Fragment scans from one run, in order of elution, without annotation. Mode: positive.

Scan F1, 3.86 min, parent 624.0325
<pre>
[622.0295, 100]
[540.0052, 12]
[477.9900, 6]
[558.0149, 5]
[129.1020, 3]
[475.9937, 3]
[393.9697, 3]
[624.0311, 3]
[455.9871, 3]
[415.9711, 2]
[413.9768, 2]
</pre>

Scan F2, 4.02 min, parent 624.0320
<pre>
[622.0284, 100]
[540.0057, 12]
[477.9883, 5]
[558.0146, 4]
[393.9715, 3]
[624.0295, 3]
[475.9933, 3]
[413.9766, 2]
[455.9871, 2]
[541.0082, 2]
</pre>

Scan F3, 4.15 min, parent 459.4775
<pre>
[110.0712, 100]
[136.0751, 75]
[235.1190, 67]
[237.1223, 36]
[225.0957, 28]
[129.1011, 28]
[120.0817, 26]
[207.1279, 26]
[257.1396, 22]
[192.1007, 22]
[137.0756, 19]
[282.1211, 19]
[166.0608, 17]
[198.0868, 17]
[370.1908, 16]
[119.0481, 16]
[258.1399, 15]
[212.1188, 15]
[195.0871, 13]
[437.1785, 13]
[284.1468, 12]
[283.1456, 12]
[383.1524, 12]
[236.1179, 12]
[400.1689, 11]
[103.0533, 11]
[285.1351, 11]
[162.1026, 11]
[370.1503, 11]
[217.1351, 11]
[364.1795, 10]
[263.1079, 10]
[382.1888, 10]
[134.0609, 10]
[135.0706, 10]
[167.0912, 10]
</pre>

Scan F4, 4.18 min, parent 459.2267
<pre>
[110.0710, 100]
[136.0762, 91]
[237.1216, 44]
[120.0790, 35]
[207.1218, 31]
[235.1188, 25]
[257.1382, 23]
[283.1363, 22]
[400.1589, 21]
[111.0758, 20]
[130.0858, 20]
[282.1187, 18]
[193.0991, 17]
[212.1246, 17]
[265.1145, 16]
[197.1082, 15]
[137.0771, 15]
[369.1698, 15]
[198.0835, 15]
[401.1700, 15]
[147.1138, 14]
[183.1084, 14]
[264.1138, 14]
[152.0807, 14]
[129.1024, 13]
[286.1393, 13]
[93.0461, 12]
[285.1367, 12]
[166.0609, 12]
[238.1212, 12]
[329.6880, 12]
[398.2030, 12]
[206.1037, 11]
[236.1213, 11]
[417.6909, 11]
[225.0945, 11]
</pre>

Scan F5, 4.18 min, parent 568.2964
<pre>
[136.0745, 100]
[193.0961, 37]
[237.1324, 29]
[365.1943, 26]
[130.1061, 20]
[191.0777, 20]
[131.0841, 19]
[189.0843, 19]
[214.1508, 18]
[197.0984, 18]
[169.1341, 18]
[360.1573, 18]
[214.1118, 17]
[129.1023, 17]
[375.6960, 17]
[450.2764, 17]
[471.3265, 17]
[391.2063, 15]
[454.1964, 15]
[513.3127, 15]
[435.1981, 15]
[429.7266, 14]
[201.1347, 14]
[426.3790, 14]
[315.1055, 14]
[360.2315, 14]
[424.1340, 14]
[223.0979, 13]
[534.2482, 13]
[500.7719, 13]
[113.0691, 13]
[196.1133, 12]
[254.1608, 12]
[352.1469, 12]
[535.2147, 12]
[186.1293, 12]
</pre>

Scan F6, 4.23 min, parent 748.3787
<pre>
[203.1023, 100]
[318.1305, 17]
[226.1167, 15]
[204.1041, 14]
[396.2235, 13]
[172.1062, 11]
[730.3909, 11]
[283.1429, 10]
[564.2740, 10]
[507.2574, 10]
[185.0918, 8]
[502.2729, 7]
[397.2260, 6]
[565.2770, 6]
[389.1624, 6]
[601.3433, 6]
[536.2847, 5]
[155.0801, 5]
[127.0858, 5]
[110.0703, 5]
[235.1188, 5]
[115.0866, 4]
[340.1602, 4]
[213.0868, 4]
[445.2486, 4]
[351.2037, 4]
[283.0886, 4]
[535.7745, 4]
[389.1914, 4]
[225.1234, 4]
[173.1090, 4]
[731.3927, 4]
[448.2246, 4]
[633.3287, 4]
[672.3845, 3]
[602.3546, 3]
</pre>

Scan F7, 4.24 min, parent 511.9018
<pre>
[453.2001, 100]
[203.1013, 84]
[467.1934, 60]
[509.7396, 56]
[453.6994, 55]
[397.1845, 46]
[341.1426, 45]
[377.1852, 45]
[350.1385, 36]
[467.7098, 32]
[377.6928, 31]
[454.2000, 30]
[444.6868, 28]
[501.7343, 27]
[129.0993, 27]
[432.2179, 26]
[300.1491, 24]
[398.6617, 24]
[454.2153, 23]
[225.1205, 23]
[445.1880, 22]
[510.2381, 22]
[226.1552, 21]
[127.0885, 21]
[197.1249, 20]
[455.2043, 20]
[135.0280, 20]
[468.1986, 19]
[225.0839, 19]
[130.0834, 19]
[342.1732, 19]
[115.0843, 19]
[456.1944, 18]
[397.6757, 18]
[266.1223, 18]
</pre>

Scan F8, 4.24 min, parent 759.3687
<pre>
[203.1036, 100]
[759.3687, 96]
[459.2119, 48]
[658.3249, 45]
[515.7565, 33]
[445.2157, 30]
[658.8244, 30]
[225.0806, 26]
[501.7494, 22]
[507.2612, 22]
[565.2796, 22]
[564.2743, 21]
[445.7258, 19]
[172.1073, 18]
[586.2597, 17]
[396.2231, 16]
[204.1067, 16]
[551.2850, 16]
[342.1602, 15]
[213.1543, 14]
[516.2645, 14]
[459.7217, 14]
[283.1398, 14]
[213.0845, 13]
[546.2698, 13]
[185.0926, 13]
[412.1444, 12]
[510.2186, 12]
[750.8622, 12]
[565.7787, 11]
[460.2224, 11]
[666.2930, 11]
[600.8207, 10]
[318.1267, 10]
[587.2554, 10]
[601.3255, 10]
</pre>

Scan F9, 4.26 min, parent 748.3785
<pre>
[203.1017, 100]
[318.1275, 16]
[283.1387, 16]
[396.2195, 13]
[172.1073, 12]
[564.2773, 11]
[226.1184, 11]
[185.0903, 10]
[155.0809, 9]
[204.1047, 9]
[730.3823, 7]
[507.2604, 7]
[115.0866, 7]
[127.0866, 6]
[213.0860, 6]
[508.2513, 6]
[731.3904, 5]
[212.1399, 5]
[502.2789, 5]
[445.2595, 5]
[397.2284, 5]
[110.0706, 5]
[474.2902, 4]
[506.7647, 4]
[266.1125, 4]
[535.2701, 4]
[300.1170, 4]
[536.2936, 4]
[379.1925, 4]
[284.1399, 4]
[601.3434, 4]
[565.2784, 4]
[380.2000, 4]
[389.1907, 4]
[633.3237, 4]
[636.8104, 3]
</pre>

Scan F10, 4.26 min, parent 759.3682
<pre>
[203.1037, 100]
[759.3664, 99]
[459.2133, 75]
[658.8159, 62]
[658.3284, 43]
[445.2146, 41]
[411.1453, 38]
[283.1329, 34]
[445.7167, 32]
[516.2593, 31]
[586.2625, 29]
[515.7497, 28]
[459.7133, 28]
[659.3414, 24]
[507.2502, 21]
[565.2854, 21]
[565.8028, 19]
[517.7740, 19]
[502.7871, 18]
[501.7659, 18]
[564.2732, 17]
[650.3093, 17]
[489.2446, 17]
[549.2587, 16]
[155.0765, 16]
[129.1014, 16]
[389.1815, 16]
[511.2137, 16]
[618.7976, 16]
[630.2949, 16]
[318.1291, 16]
[587.2640, 16]
[750.8660, 16]
[225.0843, 15]
[226.1186, 15]
[510.2184, 15]
</pre>

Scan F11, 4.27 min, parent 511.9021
<pre>
[453.1953, 100]
[453.6960, 59]
[283.1384, 53]
[225.1223, 47]
[203.1017, 43]
[127.0826, 40]
[341.1419, 40]
[509.7399, 38]
[155.0819, 36]
[110.0686, 36]
[334.1462, 35]
[444.1946, 35]
[466.7019, 32]
[226.1181, 32]
[489.7482, 30]
[341.6615, 29]
[283.0964, 29]
[398.6777, 28]
[348.6761, 28]
[378.1754, 26]
[333.1300, 26]
[373.2027, 26]
[126.0565, 25]
[342.2595, 25]
[510.2394, 25]
[266.1083, 24]
[350.1408, 24]
[235.1167, 23]
[390.7082, 23]
[411.1923, 23]
[342.1729, 22]
[445.2041, 22]
[472.2379, 22]
[141.0607, 22]
[410.6938, 22]
[207.1221, 21]
</pre>

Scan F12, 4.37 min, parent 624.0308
<pre>
[622.0286, 100]
[540.0048, 13]
[477.9876, 5]
[558.0160, 5]
[475.9915, 4]
[455.9868, 3]
[393.9692, 3]
[624.0302, 3]
[415.9720, 2]
[331.9535, 2]
</pre>

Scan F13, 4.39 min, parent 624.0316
<pre>
[622.0286, 100]
[540.0057, 13]
[477.9883, 5]
[558.0156, 5]
[475.9935, 4]
[624.0342, 3]
[393.9702, 3]
[455.9865, 3]
[413.9746, 2]
[415.9719, 2]
</pre>

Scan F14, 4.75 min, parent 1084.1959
<pre>
[216.0967, 100]
[344.1561, 59]
[1084.2073, 51]
[627.2657, 31]
[605.2701, 24]
[284.1251, 21]
[101.0715, 20]
[693.8337, 17]
[156.0780, 17]
[395.1587, 15]
[316.1640, 15]
[380.1588, 15]
[933.4574, 15]
[293.1334, 14]
[183.1514, 14]
[606.2940, 14]
[1078.2245, 14]
[493.1983, 13]
[932.4721, 13]
[169.0952, 13]
[548.2644, 13]
[217.0957, 13]
[704.3206, 12]
[628.2816, 12]
[694.3362, 12]
[990.4229, 12]
[527.2489, 12]
[970.1377, 12]
[1074.0396, 12]
[748.3625, 12]
[795.4061, 12]
[625.2995, 11]
[1002.6846, 11]
[274.0970, 11]
[854.6947, 11]
[341.1415, 11]
</pre>

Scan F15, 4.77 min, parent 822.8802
<pre>
[216.0956, 100]
[213.0867, 25]
[156.0759, 23]
[199.0693, 22]
[327.1219, 20]
[677.8587, 19]
[181.0613, 18]
[762.7165, 17]
[223.0786, 16]
[344.1477, 16]
[110.0682, 16]
[256.1389, 16]
[606.2710, 15]
[316.1467, 15]
[600.3223, 15]
[180.1102, 14]
[548.2675, 14]
[622.0342, 14]
[120.0801, 14]
[380.1792, 14]
[775.2337, 13]
[217.1012, 13]
[257.1294, 13]
[765.3599, 13]
[553.7480, 12]
[164.0353, 12]
[663.3253, 12]
[815.4285, 12]
[441.1554, 12]
[764.5975, 12]
[370.2152, 12]
[739.6947, 12]
[591.3011, 11]
[643.8590, 11]
[669.7943, 11]
[732.7971, 11]
</pre>

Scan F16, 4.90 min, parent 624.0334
<pre>
[622.0279, 100]
[540.0050, 14]
[477.9893, 5]
[558.0153, 4]
[475.9921, 4]
[393.9718, 3]
[455.9860, 2]
[413.9778, 2]
[624.0319, 2]
[415.9720, 2]
</pre>

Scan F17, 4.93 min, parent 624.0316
<pre>
[622.0291, 100]
[540.0038, 13]
[558.0157, 6]
[477.9884, 5]
[393.9698, 4]
[624.0336, 4]
[475.9913, 3]
[413.9755, 2]
[541.0075, 2]
[331.9534, 2]
</pre>

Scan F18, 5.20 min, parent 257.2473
<pre>
[167.0852, 100]
[165.0686, 24]
[152.0609, 20]
[168.0884, 18]
[166.0759, 14]
[153.0643, 6]
</pre>

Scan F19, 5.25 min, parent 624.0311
<pre>
[622.0294, 100]
[540.0043, 12]
[477.9881, 6]
[558.0125, 4]
[393.9712, 3]
[624.0352, 3]
[455.9887, 2]
[475.9925, 2]
[413.9773, 2]
</pre>

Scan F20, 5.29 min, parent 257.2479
<pre>
[167.0856, 100]
[165.0697, 29]
[152.0612, 24]
[168.0895, 14]
[166.0744, 12]
[158.9267, 5]
[129.0707, 4]
[130.0107, 4]
[128.0642, 4]
[128.9848, 4]
[233.8973, 3]
[159.1174, 3]
[194.9833, 3]
[146.0536, 3]
[156.8875, 3]
[191.9935, 3]
[151.1974, 3]
[165.1050, 3]
[167.0543, 3]
[218.9348, 3]
[164.0556, 3]
[188.9189, 3]
[235.8952, 3]
[215.9063, 3]
[179.0593, 3]
[147.0030, 3]
[174.8999, 3]
[237.0555, 3]
[189.0459, 3]
[136.9334, 2]
[141.0677, 2]
[145.9769, 2]
[252.9403, 2]
[178.9075, 2]
[184.8877, 2]
[216.0994, 2]
</pre>

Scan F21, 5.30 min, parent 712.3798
<pre>
[258.1115, 100]
[129.1018, 76]
[329.1794, 62]
[183.0760, 53]
[240.0966, 50]
[212.1030, 47]
[259.1075, 40]
[311.1700, 36]
[357.1778, 36]
[428.2038, 34]
[622.0199, 31]
[157.0987, 30]
[525.3152, 30]
[102.0546, 29]
[136.0736, 29]
[175.1181, 29]
[171.1125, 28]
[260.0856, 28]
[244.1292, 27]
[312.1565, 26]
[187.1069, 26]
[625.3514, 25]
[359.1498, 25]
[130.1087, 25]
[225.1624, 25]
[430.2046, 25]
[120.0834, 23]
[257.1639, 23]
[622.0836, 23]
[201.0828, 22]
[341.1410, 22]
[487.7460, 22]
[402.2826, 22]
[267.1650, 21]
[331.1581, 21]
[703.3993, 21]
</pre>

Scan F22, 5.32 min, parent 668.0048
<pre>
[622.0279, 100]
[539.9960, 27]
[622.1727, 16]
[602.0105, 16]
[519.8877, 13]
[370.2687, 13]
[659.3432, 13]
[404.9404, 12]
[427.1806, 12]
[169.1055, 12]
[623.9664, 12]
[199.1107, 11]
[188.1030, 11]
[489.8523, 11]
[141.0559, 11]
[223.1216, 11]
[471.2255, 11]
[597.2978, 11]
[623.0240, 11]
[490.8802, 11]
[275.1034, 11]
[460.2476, 11]
[96.0416, 10]
[231.1236, 10]
[381.1975, 10]
[599.7712, 10]
[143.1151, 10]
[641.2960, 10]
[150.0494, 10]
[157.1078, 10]
[159.0986, 10]
[173.1291, 10]
[416.9480, 10]
[615.3017, 10]
[120.0828, 10]
[208.0910, 10]
</pre>

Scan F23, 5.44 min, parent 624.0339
<pre>
[622.0286, 100]
[540.0050, 12]
[558.0142, 5]
[477.9897, 5]
[624.0333, 3]
[455.9864, 3]
[393.9708, 3]
[475.9926, 3]
[415.9720, 3]
[413.9786, 2]
</pre>

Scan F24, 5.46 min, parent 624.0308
<pre>
[622.0278, 100]
[540.0049, 12]
[558.0160, 5]
[477.9872, 5]
[475.9929, 4]
[413.9761, 3]
[455.9843, 3]
[393.9709, 3]
[624.0301, 2]
[541.0085, 2]
</pre>

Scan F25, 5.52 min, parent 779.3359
<pre>
[129.1014, 100]
[136.0753, 96]
[187.1416, 49]
[102.0523, 35]
[726.9320, 31]
[215.1390, 30]
[260.1085, 29]
[383.1628, 28]
[226.1192, 27]
[243.0793, 26]
[725.9265, 26]
[242.1493, 26]
[149.0729, 26]
[373.1955, 23]
[726.4199, 23]
[304.1098, 23]
[186.1207, 23]
[753.4662, 23]
[223.1545, 23]
[213.0868, 22]
[401.1587, 22]
[157.0621, 22]
[185.0920, 22]
[203.0657, 22]
[581.8240, 22]
[197.1249, 21]
[226.1554, 21]
[159.0872, 21]
[244.0910, 21]
[217.0781, 21]
[237.1240, 21]
[717.9098, 20]
[110.0710, 20]
[120.0789, 20]
[655.3566, 19]
[357.1769, 19]
</pre>

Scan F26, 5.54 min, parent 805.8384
<pre>
[136.0744, 100]
[159.0901, 44]
[129.1038, 37]
[130.0644, 30]
[754.3815, 20]
[291.1677, 19]
[169.1308, 19]
[201.1245, 17]
[137.0783, 17]
[519.2624, 16]
[185.1680, 16]
[102.0528, 16]
[119.0478, 16]
[226.1543, 16]
[197.1314, 15]
[204.1334, 15]
[389.1311, 15]
[251.1003, 14]
[173.1286, 14]
[186.1207, 14]
[171.0734, 13]
[213.0836, 13]
[214.1516, 13]
[293.1123, 13]
[328.1441, 13]
[237.1199, 12]
[277.1522, 12]
[107.0502, 12]
[184.1471, 12]
[426.2406, 12]
[132.0824, 12]
[625.8265, 12]
[601.3046, 12]
[298.1198, 12]
[160.0934, 11]
[401.1744, 11]
</pre>

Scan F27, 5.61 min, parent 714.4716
<pre>
[129.1024, 100]
[260.1049, 67]
[120.0803, 59]
[136.0747, 50]
[187.1449, 41]
[110.0715, 37]
[203.0646, 35]
[169.1336, 32]
[209.0917, 30]
[242.1473, 28]
[185.0941, 27]
[217.0841, 27]
[232.1124, 26]
[186.1248, 25]
[139.0858, 25]
[661.9051, 24]
[102.0511, 24]
[527.3088, 23]
[333.2062, 22]
[646.3428, 22]
[548.3076, 22]
[654.3994, 21]
[467.2448, 21]
[374.1766, 21]
[200.1412, 21]
[358.1552, 20]
[688.3414, 20]
[214.1543, 20]
[401.1681, 19]
[682.8994, 19]
[130.0471, 19]
[304.1095, 19]
[574.7562, 19]
[159.0877, 19]
[240.1340, 19]
[368.1426, 19]
</pre>

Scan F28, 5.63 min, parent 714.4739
<pre>
[129.1032, 100]
[260.1073, 51]
[120.0798, 45]
[187.1405, 40]
[136.0760, 40]
[661.4015, 36]
[173.1278, 35]
[110.0727, 28]
[215.1385, 25]
[200.1031, 25]
[224.1416, 24]
[661.8936, 23]
[198.0950, 23]
[584.3405, 21]
[315.1761, 21]
[401.1710, 21]
[217.0840, 20]
[240.1331, 20]
[300.1246, 20]
[171.0754, 20]
[313.1583, 20]
[104.0546, 20]
[164.0735, 19]
[475.2650, 19]
[197.1263, 19]
[228.1685, 19]
[372.2043, 18]
[554.2397, 18]
[460.7559, 18]
[223.1580, 18]
[258.1149, 18]
[551.3152, 18]
[261.1545, 18]
[373.1885, 18]
[617.8774, 18]
[660.8959, 18]
</pre>

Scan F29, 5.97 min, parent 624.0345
<pre>
[622.0281, 100]
[540.0053, 15]
[477.9890, 7]
[475.9926, 5]
[558.0142, 4]
[455.9905, 4]
[393.9695, 3]
[413.9767, 3]
[541.0090, 3]
[415.9710, 3]
[624.0349, 2]
</pre>

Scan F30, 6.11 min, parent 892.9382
<pre>
[129.1027, 100]
[120.0788, 91]
[315.1633, 50]
[183.1485, 47]
[201.1220, 46]
[159.0955, 44]
[394.2040, 37]
[186.0870, 35]
[431.1967, 34]
[187.1422, 33]
[226.1583, 32]
[216.0976, 30]
[258.1133, 30]
[503.2573, 28]
[351.1686, 27]
[622.0215, 27]
[298.1360, 26]
[136.0760, 26]
[371.1273, 26]
[98.0598, 25]
[207.1136, 25]
[261.1495, 25]
[749.3704, 25]
[590.2130, 25]
[599.3281, 25]
[782.2484, 25]
[612.3287, 23]
[110.0742, 23]
[300.1507, 23]
[432.1850, 23]
[485.2859, 23]
[133.0626, 22]
[406.1861, 21]
[559.7825, 21]
[786.1218, 21]
[452.2855, 21]
</pre>

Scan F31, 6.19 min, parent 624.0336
<pre>
[622.0280, 100]
[540.0049, 13]
[477.9880, 6]
[558.0159, 5]
[475.9913, 3]
[413.9766, 3]
[415.9716, 3]
[393.9686, 2]
[624.0289, 2]
[331.9535, 2]
[541.0062, 2]
</pre>

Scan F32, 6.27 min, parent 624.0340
<pre>
[622.0292, 100]
[540.0056, 15]
[477.9876, 6]
[558.0149, 5]
[393.9686, 3]
[475.9930, 3]
[624.0333, 2]
[455.9871, 2]
[415.9701, 2]
</pre>

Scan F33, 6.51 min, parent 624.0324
<pre>
[622.0285, 100]
[540.0060, 12]
[558.0137, 5]
[477.9885, 5]
[475.9927, 3]
[455.9883, 3]
[393.9693, 3]
[624.0321, 3]
[541.0079, 2]
[415.9728, 2]
[331.9530, 2]
</pre>

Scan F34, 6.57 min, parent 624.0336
<pre>
[622.0283, 100]
[540.0054, 13]
[477.9872, 6]
[558.0165, 4]
[393.9680, 3]
[624.0298, 3]
[455.9846, 3]
[475.9917, 3]
[541.0024, 2]
</pre>

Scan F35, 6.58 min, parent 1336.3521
<pre>
[284.1205, 100]
[120.0804, 73]
[110.0703, 45]
[129.1023, 38]
[656.5721, 37]
[709.7896, 37]
[136.0734, 34]
[685.1252, 31]
[191.1194, 31]
[477.2390, 29]
[1301.6899, 27]
[723.6410, 26]
[183.1111, 25]
[137.0783, 24]
[141.0997, 24]
[115.0879, 24]
[540.2904, 24]
[730.9000, 23]
[353.2144, 23]
[684.8681, 23]
[743.3516, 23]
[201.1213, 22]
[483.7669, 22]
[1322.8929, 22]
[102.0713, 22]
[235.1199, 22]
[347.1291, 21]
[631.8250, 21]
[143.1151, 21]
[168.1000, 21]
[730.6453, 21]
[874.7783, 21]
[875.4322, 21]
[912.7946, 21]
[627.5650, 21]
[1053.9331, 20]
</pre>

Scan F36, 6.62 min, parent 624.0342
<pre>
[622.0278, 100]
[540.0043, 14]
[477.9885, 6]
[558.0152, 5]
[455.9854, 3]
[393.9705, 3]
[415.9704, 3]
[475.9939, 3]
[624.0319, 2]
[413.9773, 2]
</pre>

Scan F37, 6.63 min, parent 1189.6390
<pre>
[136.0747, 100]
[129.1009, 77]
[120.0806, 38]
[284.1245, 37]
[268.1430, 31]
[203.1065, 31]
[656.3438, 31]
[101.0691, 28]
[212.1393, 27]
[974.1851, 27]
[240.0979, 26]
[500.2685, 26]
[418.2073, 26]
[713.1220, 26]
[632.0778, 25]
[678.1015, 25]
[302.2066, 24]
[130.1090, 23]
[558.3182, 23]
[226.1181, 23]
[656.8398, 23]
[1125.9896, 23]
[274.1533, 23]
[110.0711, 22]
[185.0545, 22]
[503.5869, 22]
[571.3154, 22]
[631.8250, 22]
[574.2832, 22]
[607.6558, 22]
[189.1226, 22]
[874.7938, 22]
[780.7324, 22]
[689.0002, 21]
[291.1591, 21]
[656.5886, 21]
</pre>

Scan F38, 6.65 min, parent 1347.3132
<pre>
[120.0812, 100]
[129.1017, 78]
[284.1233, 73]
[136.0760, 69]
[101.0721, 48]
[685.3618, 44]
[656.5798, 43]
[730.8960, 42]
[110.0708, 41]
[1284.4785, 40]
[405.2063, 40]
[685.1102, 40]
[730.6286, 37]
[638.3553, 36]
[655.3399, 35]
[185.0880, 34]
[684.6039, 34]
[677.8674, 33]
[875.1046, 33]
[684.8488, 33]
[200.1039, 32]
[731.1307, 32]
[369.2094, 32]
[731.3917, 32]
[582.2612, 31]
[657.5897, 31]
[706.1212, 30]
[645.8140, 30]
[343.1506, 29]
[713.1407, 29]
[172.1046, 29]
[631.5679, 29]
[851.1155, 28]
[1287.2618, 28]
[875.4556, 27]
[226.1538, 27]
</pre>

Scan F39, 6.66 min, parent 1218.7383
<pre>
[120.0807, 100]
[136.0771, 83]
[129.1017, 72]
[284.1229, 61]
[189.1229, 60]
[656.8423, 60]
[231.1009, 50]
[191.1149, 50]
[110.0674, 46]
[731.4090, 46]
[201.1227, 45]
[685.1099, 45]
[121.0825, 39]
[817.4271, 38]
[211.1456, 37]
[159.0897, 36]
[183.1505, 34]
[266.1581, 34]
[186.1275, 33]
[656.3431, 33]
[654.8344, 33]
[545.5679, 33]
[510.2271, 33]
[684.6124, 33]
[657.0824, 32]
[730.8842, 32]
[912.4941, 32]
[540.2508, 31]
[603.0749, 30]
[704.8275, 30]
[525.2804, 30]
[141.1033, 29]
[231.1429, 29]
[875.4598, 29]
[115.0860, 28]
[132.1031, 28]
</pre>

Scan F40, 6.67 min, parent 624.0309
<pre>
[622.0273, 100]
[540.0046, 10]
[477.9899, 4]
[558.0132, 4]
[475.9921, 2]
[455.9881, 2]
[624.0358, 2]
[331.9510, 2]
</pre>

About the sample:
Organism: Homo sapiens
Instrument: maXis
This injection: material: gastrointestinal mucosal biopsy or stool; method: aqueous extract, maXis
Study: Human dataset
